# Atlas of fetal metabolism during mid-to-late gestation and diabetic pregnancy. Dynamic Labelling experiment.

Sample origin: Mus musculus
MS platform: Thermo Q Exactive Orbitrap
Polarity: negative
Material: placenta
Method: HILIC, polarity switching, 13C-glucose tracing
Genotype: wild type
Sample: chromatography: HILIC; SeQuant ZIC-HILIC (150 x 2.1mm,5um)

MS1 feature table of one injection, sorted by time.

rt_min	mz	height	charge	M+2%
8.06	195.005	6.9e4	-	-
8.06	317.038	6.5e4	-	-
8.06	203.048	5.7e4	-	-
8.06	157.060	5.6e4	-	-
8.06	526.151	5.5e4	-	-
8.06	272.088	5.1e4	-	-
8.06	283.104	4.9e4	-	-
8.06	279.082	4.8e4	-	-
8.06	125.071	4.5e4	-	-
8.06	301.965	4.1e4	-	-
8.06	229.028	3.5e4	-	-
8.06	201.050	3.5e4	-	-
8.06	559.131	3.2e4	-	-
8.06	516.155	3.2e4	-	-
8.06	244.022	2.9e4	-	-
8.06	132.866	2.9e4	-	-
8.06	307.072	2.8e4	-	-
8.06	145.097	2.6e4	-	-
8.06	667.196	2.3e4	-	-
8.06	78.965	2.0e4	-	-
8.11	132.034	1.5e5	-	-
8.11	221.066	1.3e5	-	-
8.11	266.004	1.0e5	-	-
8.11	351.093	7.4e4	-	-
8.11	216.134	6.7e4	-	-
8.11	615.152	5.3e4	-	-
8.11	123.901	5.3e4	-	-
8.11	541.120	3.7e4	-	-
8.11	456.103	3.6e4	-	-
8.11	336.059	3.4e4	-	-
8.11	242.043	3.0e4	-	-
8.11	97.028	3.0e4	-	-
8.11	608.169	2.9e4	-	-
8.11	636.164	2.6e4	-	-
8.11	427.087	2.6e4	-	-
8.11	163.060	2.4e4	-	-
8.16	217.082	1.9e5	-	-
8.16	152.010	1.5e5	-	-
8.16	131.034	1.4e5	-	-
8.16	95.960	9.5e4	-	-
